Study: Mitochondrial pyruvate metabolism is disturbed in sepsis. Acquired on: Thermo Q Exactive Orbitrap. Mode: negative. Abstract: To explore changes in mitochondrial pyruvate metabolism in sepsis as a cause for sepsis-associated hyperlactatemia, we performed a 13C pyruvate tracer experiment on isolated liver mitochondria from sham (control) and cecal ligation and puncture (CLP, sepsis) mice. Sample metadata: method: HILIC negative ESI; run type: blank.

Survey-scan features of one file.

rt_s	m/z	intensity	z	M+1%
1751	401.256	1.7e6	-	-
1751	279.162	6.8e5	-	-
1751	367.295	6.0e5	-	-
1751	403.253	5.4e5	-	-
1751	309.165	3.9e5	-	-
1751	313.237	9.0e5	-	-
1751	580.470	5.0e5	-	-
1751	434.302	4.2e5	-	-
1752	284.222	5.1e6	1	18
1752	268.227	1.8e6	1	15
1752	435.286	1.1e6	1	27
1752	421.342	4.3e5	-	-
1752	467.312	3.7e5	-	-
1752	328.248	5.4e6	1	19
1754	258.206	5.3e5	-	-
1754	400.289	4.6e5	-	-
1754	402.259	3.6e5	-	-
1754	371.290	8.6e6	1	22
1754	330.227	1.6e6	1	18
1754	385.306	1.2e6	-	-
1755	427.281	3.1e6	1	23
1755	278.223	8.1e5	-	-
1755	488.349	8.0e5	-	-
1755	403.236	6.3e5	-	-
1755	325.284	5.3e5	-	-
1755	393.293	4.8e5	-	-
1755	433.343	4.4e5	-	-
1755	703.565	4.2e5	-	-
1755	335.240	3.8e5	-	-
1756	252.160	1.9e6	1	18
1756	180.176	4.4e5	-	-
1757	236.129	3.8e5	-	-
1758	447.322	8.0e5	-	-
1758	102.056	4.0e5	-	-
1758	114.934	3.4e5	-	-
1758	214.081	3.3e5	-	-
1758	404.280	3.2e5	-	-
1758	309.253	4.5e5	-	-
1758	494.396	4.1e5	-	-
1758	313.174	3.6e5	-	-
1758	165.056	3.4e5	-	-
1758	424.288	3.3e5	-	-
1758	209.067	3.3e5	-	-
1759	334.237	1.8e6	-	-
1759	313.248	3.4e5	-	-
1759	365.279	2.1e6	1	23
1759	412.269	1.4e6	1	23
1759	408.347	1.0e6	-	-
1759	491.348	6.0e5	-	-
1759	333.253	3.2e5	-	-
1760	393.311	4.3e5	-	-
1760	347.268	4.2e5	-	-
1760	494.359	3.2e5	-	-
1761	451.353	7.6e5	-	-
1761	355.204	5.4e5	-	-
1761	212.080	3.3e5	-	-
1761	256.191	3.2e5	-	-
1762	183.139	4.4e5	-	-
1762	556.470	3.9e5	-	-
1762	650.420	3.3e5	-	-
1763	386.290	4.1e6	1	28
1763	355.205	5.0e5	-	-
1763	436.390	4.3e5	-	-
1763	213.074	4.2e5	-	-
1763	470.359	3.3e5	-	-
1764	469.328	5.4e5	-	-
1764	441.333	7.8e5	-	-
1764	325.310	5.7e5	-	-
1764	405.252	5.0e5	-	-
1764	393.291	4.5e5	-	-
1764	362.245	3.3e5	-	-
1764	409.350	3.2e5	-	-
1765	369.274	4.2e6	1	22
1766	184.134	5.2e5	-	-
1766	509.432	3.9e5	-	-
1766	281.186	3.5e5	-	-
1766	270.207	1.3e6	-	-
1766	348.252	3.9e5	-	-
1767	341.315	4.0e5	-	-
1767	354.311	3.8e5	-	-
1767	297.242	2.0e6	1	19
1767	401.337	6.5e5	-	-
1767	390.264	3.8e5	-	-
1768	200.174	3.9e5	-	-
1768	213.074	3.8e5	-	-
1769	441.252	1.3e7	1	22
1769	250.144	5.5e6	1	15
1769	357.274	3.8e6	1	21
1770	536.407	6.7e5	-	-
1770	333.230	3.4e5	-	-
1770	156.139	3.5e5	-	-
1770	410.290	3.4e5	-	-
1771	211.153	1.1e6	-	-
1771	393.293	5.7e5	-	-
1771	214.189	4.1e5	-	-
1771	337.284	1.6e6	1	28
1771	414.333	6.2e5	-	-
1772	421.225	4.0e5	-	-
1772	281.106	4.0e5	-	-
1772	297.253	3.6e5	-	-
